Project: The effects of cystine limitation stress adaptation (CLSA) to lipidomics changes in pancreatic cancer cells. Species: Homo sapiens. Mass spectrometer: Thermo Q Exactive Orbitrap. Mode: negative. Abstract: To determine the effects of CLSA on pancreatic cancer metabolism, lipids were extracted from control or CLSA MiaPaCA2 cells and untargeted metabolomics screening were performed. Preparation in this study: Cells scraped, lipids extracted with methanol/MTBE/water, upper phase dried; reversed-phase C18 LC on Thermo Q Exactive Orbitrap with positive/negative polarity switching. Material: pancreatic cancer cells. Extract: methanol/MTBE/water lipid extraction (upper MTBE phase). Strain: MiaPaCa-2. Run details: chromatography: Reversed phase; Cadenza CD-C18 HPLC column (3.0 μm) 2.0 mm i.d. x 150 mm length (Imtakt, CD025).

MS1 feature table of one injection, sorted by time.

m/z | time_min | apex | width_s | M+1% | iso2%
730.5299 | 19.27 | 2.6e5 | 10 | - | -
169.0516 | 19.37 | 1.5e5 | 9 | - | -
411.3850 | 19.50 | 4.5e5 | 23 | - | -
315.1457 | 19.50 | 2.1e5 | 17 | - | -
201.0777 | 19.54 | 4.2e5 | 31 | - | -
161.0465 | 19.54 | 1.2e5 | 15 | - | -
329.1610 | 19.54 | 1.1e5 | 23 | - | -
201.1141 | 19.59 | 2.1e5 | 17 | - | -
359.1717 | 19.59 | 1.3e5 | 20 | - | -
419.1930 | 19.63 | 4.2e5 | 18 | - | -
780.5510 | 19.63 | 3.1e5 | 16 | - | -
257.1035 | 19.63 | 3.0e5 | 23 | - | -
702.5429 | 19.63 | 2.6e5 | 22 | - | -
317.1247 | 19.66 | 5.7e5 | 28 | - | -
603.4645 | 19.66 | 5.0e5 | 10 | - | -
143.0724 | 19.66 | 3.8e5 | 32 | - | -
234.1586 | 19.66 | 2.9e5 | 32 | - | -
194.9895 | 19.66 | 2.4e5 | 22 | - | -
245.1035 | 19.66 | 2.3e5 | 12 | - | -
345.1562 | 19.66 | 2.1e5 | 17 | - | -
403.1982 | 19.66 | 1.2e5 | 27 | - | -
899.5716 | 19.71 | 4.1e5 | 18 | - | -
819.5400 | 19.71 | 3.9e5 | 22 | - | -
235.9266 | 19.71 | 3.6e5 | 13 | - | -
273.0984 | 19.71 | 3.3e5 | 25 | - | -
849.5561 | 19.71 | 2.8e5 | 15 | - | -
244.9859 | 19.71 | 2.0e5 | 12 | - | -
303.1091 | 19.71 | 1.8e5 | 19 | - | -
247.0826 | 19.71 | 1.8e5 | 28 | - | -
289.1296 | 19.76 | 5.3e5 | 33 | - | -
173.0464 | 19.76 | 5.0e5 | 22 | - | -
873.5549 | 19.76 | 4.9e5 | 10 | - | -
199.0984 | 19.76 | 3.3e5 | 87 | - | -
207.1397 | 19.76 | 2.7e5 | 25 | - | -
231.0879 | 19.76 | 2.3e5 | 12 | - | -
213.0776 | 19.76 | 2.1e5 | 10 | - | -
291.0076 | 19.76 | 1.9e5 | 17 | - | -
676.4969 | 19.80 | 6.0e5 | 13 | - | -
864.6187 | 19.80 | 5.7e5 | 10 | - | -
814.5635 | 19.80 | 2.6e5 | 12 | - | -
180.9743 | 19.80 | 2.2e5 | 33 | - | -
361.1509 | 19.83 | 3.0e5 | 23 | - | -
796.5543 | 19.88 | 5.2e5 | 7 | - | -
838.5665 | 19.88 | 4.1e5 | 14 | - | -
755.5485 | 19.95 | 3.0e5 | 18 | - | -
772.5729 | 19.99 | 2.7e5 | 13 | - | -
609.5325 | 20.03 | 5.4e5 | 7 | - | -
207.6526 | 20.03 | 2.1e5 | 7 | - | -
699.4987 | 20.06 | 5.8e5 | 19 | 46 | -
201.3996 | 20.15 | 5.1e5 | 8 | - | -
180.9746 | 20.20 | 1.5e5 | 16 | - | -
861.5554 | 20.23 | 1.8e5 | 11 | - | -
1096.7067 | 20.26 | 5.5e5 | 9 | - | -
796.5550 | 20.30 | 4.1e5 | 9 | - | -
693.4757 | 20.35 | 2.5e5 | 11 | - | -
234.1585 | 20.39 | 2.1e5 | 17 | - | -
171.1036 | 20.51 | 3.7e5 | 23 | - | -
185.6393 | 20.53 | 1.8e5 | 13 | - | -
419.1927 | 20.53 | 1.7e5 | 33 | - | -
249.9783 | 20.61 | 5.2e5 | 16 | - | -
213.1139 | 20.63 | 1.5e5 | 9 | - | -
802.6037 | 20.68 | 4.9e5 | 11 | - | -
197.0826 | 20.68 | 9.6e4 | 10 | - | -
229.1085 | 20.71 | 1.0e5 | 16 | - | -
802.5763 | 20.75 | 5.8e5 | 17 | - | -
1259.8035 | 20.75 | 2.5e5 | 20 | - | -
299.1140 | 20.75 | 2.0e5 | 30 | - | -
273.0983 | 20.80 | 3.9e5 | 19 | - | -
231.0880 | 20.80 | 3.0e5 | 11 | - | -
915.6006 | 20.80 | 2.9e5 | 11 | - | -
161.0466 | 20.80 | 2.3e5 | 13 | - | -
323.0143 | 20.80 | 1.8e5 | 24 | - | -
712.5333 | 20.85 | 5.6e5 | 11 | - | -
297.2440 | 20.85 | 3.2e5 | 11 | - | -
158.9768 | 20.85 | 3.1e5 | 14 | - | -
257.9395 | 20.85 | 2.8e5 | 11 | - | -
173.0101 | 20.85 | 2.6e5 | 8 | - | -
435.1880 | 20.85 | 2.5e5 | 18 | - | -
187.0620 | 20.85 | 2.1e5 | 14 | - | -
144.9930 | 20.85 | 1.4e5 | 22 | - | -
271.1191 | 20.85 | 1.2e5 | 15 | - | -
375.1670 | 20.85 | 1.1e5 | 16 | - | -
870.6297 | 20.94 | 5.6e5 | 13 | 40 | -
190.9292 | 20.94 | 4.3e5 | 20 | - | -
886.5850 | 20.94 | 4.2e5 | 14 | - | -
826.5639 | 20.94 | 3.6e5 | 12 | - | -
291.0078 | 20.94 | 2.3e5 | 22 | - | -
162.9835 | 20.94 | 1.2e5 | 26 | - | -
303.1455 | 20.94 | 9.2e4 | 25 | - | -
235.9267 | 20.99 | 4.9e5 | 21 | - | -
249.9786 | 20.99 | 3.9e5 | 19 | - | -
807.5829 | 21.04 | 1.3e5 | 17 | - | -
158.0833 | 21.06 | 8.7e4 | 23 | - | -
828.6171 | 21.10 | 3.9e5 | 11 | - | -
373.0112 | 21.10 | 1.2e5 | 26 | - | -
239.1295 | 21.10 | 1.1e5 | 11 | - | -
801.5737 | 21.16 | 2.9e5 | 7 | - | -
843.6346 | 21.18 | 5.8e5 | 11 | - | -
802.5652 | 21.22 | 5.4e5 | 10 | - | -
899.6086 | 21.22 | 2.2e5 | 7 | - | -
836.5487 | 21.25 | 2.8e5 | 18 | - | -
818.5370 | 21.28 | 4.9e5 | 10 | - | -
175.0620 | 21.28 | 1.3e5 | 29 | - | -
417.1773 | 21.28 | 8.7e4 | 17 | - | -
802.6023 | 21.33 | 3.5e5 | 19 | - | -
763.9001 | 21.33 | 3.2e5 | 10 | - | -
846.6046 | 21.33 | 1.9e5 | 11 | - | -
856.6141 | 21.36 | 5.7e5 | 16 | - | -
789.6172 | 21.36 | 4.4e5 | 8 | - | -
213.1141 | 21.36 | 2.1e5 | 37 | - | -
659.5044 | 21.36 | 1.2e5 | 27 | - | -
377.1460 | 21.36 | 5.8e4 | 16 | - | -
908.6443 | 21.41 | 5.0e5 | 14 | - | -
344.9797 | 21.41 | 1.9e5 | 31 | - | -
447.2245 | 21.41 | 1.6e5 | 20 | - | -
818.6255 | 21.47 | 4.6e5 | 20 | - | -
245.1032 | 21.47 | 2.6e5 | 17 | - | -
158.9794 | 21.47 | 2.4e5 | 31 | - | -
259.0013 | 21.47 | 2.3e5 | 36 | - | -
864.5752 | 21.47 | 2.0e5 | 16 | - | -
854.6352 | 21.47 | 1.9e5 | 12 | - | -
329.1611 | 21.47 | 1.6e5 | 15 | - | -
405.1773 | 21.47 | 1.5e5 | 40 | - | -
405.0174 | 21.47 | 1.4e5 | 28 | - | -
394.9766 | 21.47 | 8.6e4 | 20 | - | -
313.1295 | 21.47 | 8.5e4 | 23 | - | -
257.9394 | 21.47 | 8.4e4 | 26 | - | -
188.1017 | 21.47 | 7.1e4 | 16 | - | -
633.4895 | 21.51 | 2.4e5 | 15 | 33 | -
287.1140 | 21.51 | 2.2e5 | 20 | - | -
317.1611 | 21.51 | 1.6e5 | 16 | - | -
146.0551 | 21.51 | 1.5e5 | 47 | - | -
230.9866 | 21.51 | 8.2e4 | 43 | - | -
299.1503 | 21.51 | 7.3e4 | 23 | - | -
915.6021 | 21.56 | 5.9e5 | 13 | 76 | -
816.5807 | 21.56 | 3.9e5 | 11 | - | -
662.5752 | 21.56 | 2.4e5 | 16 | - | -
319.1401 | 21.56 | 2.3e5 | 21 | - | -
474.8796 | 21.56 | 2.0e5 | 15 | - | -
157.0879 | 21.56 | 2.0e5 | 22 | - | -
213.1504 | 21.56 | 9.2e4 | 20 | - | -
283.1920 | 21.56 | 6.5e4 | 19 | - | -
215.1657 | 21.56 | 6.0e4 | 22 | - | -
926.6158 | 21.62 | 5.5e5 | 16 | 41 | -
877.5879 | 21.62 | 4.9e5 | 17 | 57 | -
866.6347 | 21.62 | 2.4e5 | 16 | - | -
479.2142 | 21.62 | 8.7e4 | 16 | - | -
391.0017 | 21.62 | 7.5e4 | 52 | - | -
194.0829 | 21.62 | 6.0e4 | 16 | - | -
862.5654 | 21.66 | 4.5e5 | 11 | - | -
694.6039 | 21.66 | 1.9e5 | 14 | - | -
332.2809 | 21.66 | 1.0e5 | 20 | - | -
239.1293 | 21.66 | 9.1e4 | 20 | - | -
271.2281 | 21.66 | 7.8e4 | 16 | - | -
703.1394 | 21.68 | 2.1e5 | 14 | - | -
701.9435 | 21.68 | 1.9e5 | 10 | - | -
341.0048 | 21.68 | 1.7e5 | 86 | - | -
373.1874 | 21.68 | 6.2e4 | 19 | - | -
866.5986 | 21.74 | 2.9e5 | 13 | - | -
627.5342 | 21.74 | 2.8e5 | 9 | - | -
802.6025 | 21.79 | 3.6e5 | 14 | - | -
203.0934 | 21.79 | 7.5e4 | 26 | - | -
832.5460 | 21.84 | 5.4e5 | 8 | - | -
776.5636 | 21.84 | 5.0e5 | 9 | - | -
903.6056 | 21.84 | 4.4e5 | 11 | - | -
636.5595 | 21.84 | 2.6e5 | 9 | - | -
916.5738 | 21.84 | 1.7e5 | 17 | - | -
744.5230 | 21.84 | 8.5e4 | 13 | - | -
335.0141 | 21.84 | 7.4e4 | 29 | - | -
165.0566 | 21.84 | 5.1e4 | 20 | - | -
846.6060 | 21.87 | 5.4e5 | 17 | 54 | -
849.6016 | 21.87 | 3.1e5 | 13 | - | -
208.1566 | 21.87 | 2.0e5 | 8 | - | -
315.1089 | 21.87 | 9.5e4 | 52 | - | -
208.4073 | 21.87 | 8.5e4 | 13 | - | -
519.0267 | 21.87 | 8.1e4 | 27 | - | -
472.8832 | 21.87 | 7.2e4 | 26 | - | -
1124.7367 | 21.90 | 2.8e5 | 10 | - | -
223.0205 | 21.90 | 1.0e5 | 37 | - | -
277.1447 | 21.90 | 7.5e4 | 8 | - | -
776.5863 | 21.93 | 2.8e5 | 13 | - | -
239.0930 | 21.93 | 1.0e5 | 54 | - | -
189.0778 | 21.93 | 7.3e4 | 20 | - | -
455.0144 | 21.93 | 6.4e4 | 17 | - | -
353.0042 | 21.93 | 5.8e4 | 18 | - | -
449.0230 | 21.93 | 4.9e4 | 10 | - | -
791.6054 | 21.96 | 5.5e5 | 15 | - | -
830.5953 | 21.96 | 4.0e5 | 10 | - | -
145.0881 | 21.96 | 2.0e5 | 33 | - | -
688.5930 | 22.01 | 3.7e5 | 31 | 60 | -
792.5970 | 22.01 | 3.4e5 | 13 | - | -
441.3954 | 22.01 | 2.1e5 | 11 | - | -
673.4862 | 22.01 | 1.4e5 | 17 | - | -
203.0569 | 22.01 | 7.4e4 | 13 | - | -
180.9743 | 22.07 | 3.7e5 | 33 | - | -
756.5890 | 22.07 | 3.4e5 | 13 | - | -
701.5162 | 22.07 | 2.6e5 | 41 | - | -
741.5679 | 22.07 | 2.3e5 | 13 | - | -
395.3903 | 22.07 | 1.8e5 | 13 | - | -
144.9928 | 22.07 | 1.7e5 | 18 | - | -
